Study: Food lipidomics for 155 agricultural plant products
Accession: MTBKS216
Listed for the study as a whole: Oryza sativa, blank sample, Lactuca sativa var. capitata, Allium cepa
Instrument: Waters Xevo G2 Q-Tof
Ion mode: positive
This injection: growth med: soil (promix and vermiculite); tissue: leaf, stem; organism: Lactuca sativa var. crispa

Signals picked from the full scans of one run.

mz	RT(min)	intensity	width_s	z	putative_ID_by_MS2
318.299	1.49	4.9e3	6	-
497.311	1.51	3.8e3	5	1
409.273	1.52	3.4e3	5	1
353.268	1.59	1.9e4	5	1
532.347	1.59	1.0e4	5	1
583.413	1.59	3.2e3	10	-
335.258	1.59	1.9e3	9	-
537.302	1.60	6.0e3	10	1
261.221	1.60	3.0e3	5	1
521.345	1.60	1.9e3	5	-
521.341	1.69	2.5e3	6	1
520.338	1.71	8.7e3	5	-
409.273	1.71	1.9e3	5	1
618.428	1.72	3.0e3	5	1
504.322	1.79	1.2e4	4	1
545.350	1.79	2.5e3	5	-
546.363	1.79	1.8e3	5	-
487.296	1.80	6.7e3	4	1
228.233	1.82	2.2e3	4	-
995.804	1.84	2.2e4	4	1
995.553	1.84	1.9e4	4	2
996.304	1.84	1.3e4	4	1
995.302	1.84	7.6e3	4	-
1326.733	1.84	2.8e3	4	3
999.058	1.85	2.2e3	3	2
999.308	1.85	2.1e3	3	2
355.283	1.88	1.7e3	5	1
496.338	1.91	9.4e3	5	1
454.291	1.94	2.1e3	4	-
991.803	1.96	1.6e4	3	2
991.554	1.96	1.4e4	3	2
991.304	1.96	6.8e3	3	-
1321.408	1.96	3.0e3	4	3
370.296	1.98	4.2e3	4	1
995.058	1.98	1.8e3	3	2
353.267	1.99	2.0e4	4	1
375.256	1.99	8.0e3	5	1
261.221	1.99	7.4e3	4	1
335.258	1.99	2.1e3	4	-
243.212	1.99	2.0e3	4	1
619.431	2.03	1.2e4	4	1
618.426	2.03	9.7e3	5	-
259.205	2.09	2.0e3	4	-
324.289	2.09	3.8e3	3	1
336.325	2.09	2.7e3	4	-
700.457	2.11	2.2e3	5	-
646.458	2.11	3.2e3	7	-
352.320	2.15	3.3e3	4	-
383.315	2.16	8.4e3	4	1
512.334	2.16	1.7e3	4	-
566.381	2.17	1.2e5	5	1
704.486	2.25	3.2e3	6	1
263.236	2.26	1.4e4	5	1	C18H31O+
337.273	2.26	7.6e3	5	1
377.266	2.26	6.3e3	4	1
245.226	2.26	3.9e3	6	-
356.286	2.26	2.8e3	6	-
315.252	2.29	4.8e4	5	1
372.310	2.29	4.9e3	6	-
301.237	2.29	3.9e3	5	-
259.191	2.29	2.8e3	5	-
662.438	2.29	2.1e3	5	-
814.523	2.31	3.0e3	6	-
1154.663	2.31	2.9e3	4	3
731.433	2.33	4.0e3	3	-
529.385	2.33	2.0e3	3	-
726.478	2.34	7.8e3	7	1
646.457	2.34	7.6e3	5	1
772.474	2.34	3.4e3	3	-
629.454	2.34	2.6e3	10	1
703.469	2.36	2.1e3	7	1
256.263	2.37	6.6e3	3	1
702.469	2.37	5.0e3	7	1
826.526	2.38	5.1e3	6	1
567.397	2.39	1.9e3	15	-
660.420	2.41	2.2e3	5	-
784.474	2.42	8.4e3	4	1
566.389	2.42	3.8e3	3	-
680.484	2.44	2.1e3	5	-
331.283	2.50	5.5e3	3	1
566.399	2.50	5.4e3	9	-
313.273	2.50	5.3e3	4	-
1149.322	2.50	5.2e3	4	3
696.477	2.50	1.8e3	6	-
748.472	2.52	3.9e3	3	1
654.437	2.53	2.1e3	4	-
601.422	2.55	1.2e5	8	1	C40H57O4+
583.413	2.55	3.9e4	9	1
565.402	2.55	1.4e4	9	-
678.472	2.55	3.8e3	4	1
636.432	2.55	1.8e3	6	-
600.415	2.56	5.5e4	13	-
599.408	2.56	5.6e3	9	-
181.122	2.56	5.0e3	9	-
636.422	2.56	3.2e3	7	1
629.462	2.56	2.2e3	15	-
757.473	2.56	1.7e3	7	-
824.546	2.59	2.0e3	6	1
617.424	2.59	2.0e3	8	1
798.490	2.59	2.0e3	6	-
828.535	2.61	1.1e4	6	1
786.488	2.63	1.5e4	5	1
282.221	2.66	9.8e3	3	1
601.421	2.69	2.1e5	5	1	C40H57O4+
1071.888	2.69	2.7e3	6	3
986.602	2.71	3.9e3	6	1
228.196	2.71	3.7e3	3	-
491.343	2.71	2.1e3	6	-
1071.568	2.71	2.0e3	4	1
970.609	2.72	1.8e3	6	1
804.536	2.77	6.4e3	6	1
842.555	2.77	3.4e3	5	-
762.487	2.79	2.1e4	4	1
285.296	2.79	1.9e3	5	-
801.512	2.80	1.8e3	6	1
1071.553	2.85	2.6e3	7	3
848.570	2.87	4.6e3	8	1
433.796	2.89	3.4e3	7	1
604.431	2.89	2.1e3	5	-
599.407	2.90	4.2e3	15	-
807.535	2.90	3.2e3	9	-
303.233	2.92	1.7e3	5	-
1067.224	2.93	2.0e3	5	-
310.311	2.93	1.9e3	5	-
829.511	2.93	1.7e3	5	1
824.542	2.95	1.8e4	4	1
776.503	2.95	7.4e3	4	1
806.530	2.95	7.3e3	9	-
829.492	2.95	2.3e3	6	-
773.512	2.96	7.0e3	7	1
808.549	2.96	6.5e3	5	1
611.461	2.96	6.3e3	5	1
789.512	2.96	2.6e3	8	1
629.452	2.98	4.2e3	17	1
813.508	2.98	3.5e3	4	1
341.341	3.00	2.4e3	3	1
181.125	3.00	2.4e3	22	-
359.350	3.00	2.0e3	2	-
850.590	3.06	1.1e4	9	1
603.427	3.06	6.3e3	9	-
434.803	3.06	6.2e3	8	2
442.799	3.06	2.7e3	5	2
808.549	3.09	1.4e4	11	1
414.282	3.09	2.2e3	9	-
421.780	3.09	1.7e3	7	-
391.283	3.12	4.3e4	7	1
585.427	3.12	2.2e4	8	1	C40H57O3+
149.024	3.12	1.3e4	7	1
584.416	3.12	9.3e3	13	-
167.035	3.12	7.2e3	7	1
279.158	3.12	6.8e3	7	1
209.081	3.12	1.8e3	8	-
395.366	3.17	8.6e3	5	-
592.455	3.17	6.9e3	5	1
371.318	3.17	2.9e3	8	-
424.790	3.17	2.6e3	9	2
796.545	3.17	2.4e3	10	-
848.568	3.19	4.6e3	10	1
856.521	3.20	1.5e5	4	1	C45H78NO12S+
806.525	3.20	5.0e3	8	-
800.545	3.20	2.9e3	8	1
430.804	3.20	2.9e3	8	2
784.547	3.22	3.1e4	5	1
826.592	3.22	1.2e4	5	1
422.806	3.22	3.4e3	9	2
409.779	3.22	3.1e3	4	-
339.270	3.22	2.1e3	8	-
818.544	3.22	1.8e3	9	-
401.780	3.24	2.7e3	5	2
383.367	3.26	1.2e4	5	1
580.456	3.26	7.9e3	5	1
927.588	3.26	2.7e3	5	-
312.327	3.26	2.6e3	4	-
585.428	3.28	8.3e3	22	-	C40H57O3+
592.456	3.30	1.7e4	5	1
395.367	3.30	1.6e4	5	-
832.521	3.30	8.9e3	4	-
738.506	3.32	8.5e3	6	1
772.550	3.32	1.8e3	9	-
425.800	3.34	6.1e3	11	2
1116.677	3.34	1.9e3	5	-
338.341	3.35	1.0e5	6	1	C22H44NO+
851.599	3.35	5.0e3	9	1
321.316	3.35	3.4e3	6	-
334.267	3.35	2.3e3	6	2
858.537	3.37	9.7e4	5	-
860.542	3.37	2.1e4	5	-
808.545	3.37	1.1e4	7	1
404.775	3.37	3.6e3	6	-
397.382	3.40	4.8e4	7	-
594.471	3.40	3.4e4	7	1	C35H64NO6+
369.371	3.40	4.7e3	8	-
755.525	3.40	3.0e3	8	1
549.409	3.43	9.6e3	13	1
969.562	3.43	2.1e3	7	-
826.573	3.43	2.0e3	17	-
568.425	3.46	4.6e4	9	-
569.431	3.46	3.7e4	7	1
953.562	3.46	2.0e4	7	-
567.418	3.46	1.2e4	12	-
459.362	3.46	3.3e3	5	-
429.315	3.46	3.2e3	7	-
419.315	3.46	2.9e3	7	-
175.148	3.46	2.6e3	7	-
333.259	3.46	1.8e3	9	-
551.422	3.48	2.7e5	9	1
724.489	3.48	2.8e4	8	1
533.412	3.48	9.4e3	12	-
741.525	3.48	4.1e3	11	-
627.471	3.48	3.0e3	5	-
786.530	3.48	2.9e3	12	-
954.611	3.52	1.1e6	7	1
834.537	3.52	5.1e4	8	1
775.533	3.52	1.2e4	7	1
615.490	3.52	5.2e3	7	-
744.498	3.52	2.6e3	16	-
826.605	3.52	2.1e3	14	-
413.320	3.52	2.0e3	10	-
760.509	3.56	1.0e5	12	1
571.469	3.56	6.6e4	7	1
743.483	3.56	5.3e4	10	-
801.533	3.56	5.4e3	11	-
753.521	3.56	2.0e3	7	-
778.533	3.63	5.5e5	8	1	C44H76NO8P [M+H]+
762.523	3.63	1.1e5	15	1	PG 34:3, C40H73O10P [M+NH4]+
573.485	3.63	7.9e4	13	1
745.497	3.63	6.2e4	11	1	C40H73O10P [M+H]+
1523.027	3.63	1.7e4	6	1
781.543	3.63	1.4e4	8	-
1489.995	3.63	9.9e3	8	-
777.504	3.63	5.6e3	11	-
726.503	3.66	8.1e4	6	1
597.485	3.66	1.7e4	6	-
709.478	3.66	1.4e4	6	1
1487.005	3.66	1.3e4	8	-
1489.016	3.66	5.5e3	15	-
788.541	3.66	2.6e3	15	-
790.545	3.66	2.5e3	8	1
1470.993	3.66	2.1e3	13	1
956.625	3.70	2.8e5	7	1
852.555	3.70	7.0e4	7	1	PI 34:2, C43H79O13P [M+NH4]+
575.500	3.70	5.9e4	13	-
836.543	3.70	5.7e4	17	1
754.533	3.70	4.3e4	7	1
766.541	3.70	1.2e4	9	-
767.534	3.70	1.0e4	11	-
553.428	3.70	1.0e4	9	-
741.517	3.70	4.0e3	13	-
534.417	3.70	3.9e3	20	-
1463.003	3.70	3.2e3	11	-
429.371	3.73	3.7e4	17	1
700.488	3.73	1.3e4	9	1
806.532	3.73	3.7e3	9	-
848.578	3.73	3.7e3	9	1
792.557	3.77	2.4e6	7	1
613.479	3.77	3.1e5	7	1	C39H64O5 [M+H]+
1567.083	3.77	2.1e5	7	-
1570.094	3.77	4.3e4	7	-
775.533	3.77	3.0e4	7	1
335.257	3.77	2.7e4	7	1
595.471	3.77	1.8e4	7	-
757.520	3.77	1.3e4	9	-
833.584	3.77	1.1e4	11	-
337.271	3.77	6.2e3	7	-
1558.089	3.77	1.9e3	13	-
780.549	3.81	5.2e5	11	1
738.503	3.81	8.4e4	11	1	PE 36:5, C41H72NO8P [M+H]+
764.539	3.81	6.7e4	6	1
747.513	3.81	3.7e4	9	1
576.504	3.81	2.3e4	13	-
1514.031	3.81	1.9e4	15	-
1556.077	3.81	1.2e4	7	-
1477.030	3.81	1.2e4	11	1
743.534	3.81	8.2e3	11	-
862.570	3.81	5.9e3	9	-
1519.037	3.81	3.8e3	13	-
1516.033	3.81	3.3e3	13	-
1561.088	3.81	1.7e3	13	-
728.519	3.84	5.0e4	8	1
702.502	3.84	3.4e4	8	1
1491.039	3.84	2.1e4	15	1
730.531	3.84	2.1e4	8	1
1465.020	3.84	1.8e4	11	1
711.492	3.84	1.0e4	6	-
685.477	3.84	7.0e3	8	1
1448.998	3.84	4.5e3	11	-
688.484	3.84	2.5e3	17	-
932.626	3.88	3.6e5	6	1
716.563	3.88	9.1e4	6	-	C40H77NO9 [M+H]+
768.557	3.88	7.2e4	11	1
554.511	3.88	1.5e4	6	-
549.485	3.88	1.4e4	13	1
721.498	3.88	5.9e3	8	1
600.505	3.88	3.6e3	8	-
958.641	3.91	1.1e5	9	1
1441.023	3.91	7.7e3	9	1
850.591	3.91	7.2e3	7	-
425.794	3.91	7.1e3	9	-
806.567	3.91	5.6e3	11	1
599.505	3.91	3.7e3	20	-
426.301	3.91	3.7e3	11	-
334.266	3.91	3.3e3	13	-
756.438	3.91	2.7e3	15	-
756.548	3.95	1.1e6	9	1	C42H78NO8P [M+H]+
551.499	3.95	2.6e4	9	1
723.510	3.95	1.2e4	9	-
1479.058	3.95	8.3e3	9	1
1536.099	3.95	4.0e3	11	1
1515.097	3.95	3.4e3	7	-
782.564	3.99	9.8e5	11	1
794.573	3.99	5.4e5	9	1
714.503	3.99	1.5e5	9	-	PE 34:3, C39H72NO8P [M+H]+
616.500	3.99	3.1e4	13	-
744.549	3.99	2.8e4	11	1
1443.039	3.99	2.3e4	11	1
1496.067	3.99	1.9e4	7	1
1538.106	3.99	1.7e4	7	-
1565.129	3.99	1.1e4	7	1
1518.063	3.99	6.2e3	9	-
1400.996	3.99	5.8e3	9	-
1505.084	3.99	4.5e3	11	-
1455.033	3.99	4.2e3	13	1
337.272	3.99	3.5e3	28	1
1562.094	3.99	3.1e3	11	-
1499.073	3.99	3.1e3	11	-
1464.030	3.99	2.8e3	9	-
1507.065	3.99	2.4e3	9	1
1543.089	3.99	1.8e3	17	-
740.519	4.03	1.9e5	6	1	PE 36:4, C41H74NO8P [M+H]+
704.519	4.03	7.8e4	11	-	C38H75NO8P+
1469.052	4.03	3.6e4	9	1
577.515	4.03	2.4e4	6	1
766.555	4.03	2.4e4	9	1
749.528	4.03	1.5e4	9	-
1427.014	4.03	9.2e3	11	1
706.525	4.03	8.4e3	9	-
880.590	4.03	4.5e3	8	-
1531.091	4.03	4.1e3	11	-
864.573	4.03	3.3e3	17	-
840.614	4.03	2.3e3	13	-
603.530	4.03	2.1e3	10	-
934.641	4.06	2.8e5	8	1
732.549	4.10	4.5e4	8	1
322.266	4.10	7.8e3	13	2
392.775	4.10	4.3e3	6	-
413.798	4.10	3.9e3	10	2
690.504	4.10	3.5e3	8	1
425.799	4.10	1.9e3	17	-
808.581	4.13	2.2e4	13	1
1446.063	4.13	5.3e3	10	-
1473.079	4.13	1.9e3	15	-
827.599	4.13	1.7e3	21	-
758.566	4.16	1.6e6	11	1	PC 34:2, C42H80NO8P [M+H]+
1516.129	4.16	7.6e4	7	1
770.572	4.16	7.4e4	9	1
591.495	4.16	1.2e4	9	1
1540.130	4.16	5.9e3	13	1
1514.117	4.16	4.1e3	9	1
731.541	4.16	2.9e3	19	-
868.641	4.16	2.3e3	9	-
716.519	4.20	3.8e5	9	1	PE 34:2, C39H74NO8P [M+H]+
796.590	4.20	2.1e5	7	1
960.660	4.20	6.3e4	11	1
1474.083	4.20	5.1e4	7	1
1432.036	4.20	4.0e4	13	1
617.513	4.20	2.8e4	7	1
758.649	4.20	9.3e3	9	-
816.618	4.20	5.0e3	21	-
599.500	4.20	3.4e3	9	-
554.512	4.20	2.8e3	13	-
1500.107	4.24	6.8e3	9	1
952.597	4.24	1.9e3	7	-
1458.062	4.24	1.9e3	11	-
784.583	4.28	2.7e5	15	1
742.537	4.28	3.5e4	15	1	PE 36:3, C41H76NO8P [M+H]+
706.538	4.28	1.1e4	6	1
1542.150	4.28	7.3e3	11	1
577.518	4.28	5.7e3	9	-
1448.087	4.28	3.1e3	9	-
630.508	4.31	6.2e4	8	-	DG 36:6, C39H64O5 [M+NH4]+
936.662	4.31	3.8e4	13	1
613.483	4.31	6.5e3	11	-
397.381	4.31	5.7e3	6	-
747.571	4.31	2.8e3	9	-
923.517	4.31	2.2e3	13	-
413.373	4.31	2.0e3	13	-
1568.172	4.31	1.8e3	13	-
430.379	4.34	1.9e4	6	1
429.370	4.34	1.2e4	11	-
768.552	4.34	7.2e3	9	-
551.423	4.34	4.3e3	11	1
842.636	4.34	3.0e3	17	1
810.598	4.38	2.3e4	9	1	PC 38:4, C46H84NO8P [M+H]+
732.551	4.38	1.3e4	9	-
734.564	4.38	7.9e3	11	-
715.532	4.38	1.8e3	11	-
772.589	4.41	6.5e4	7	1
962.680	4.45	4.8e4	11	1
569.431	4.45	2.9e3	15	-
907.521	4.49	3.9e5	9	1
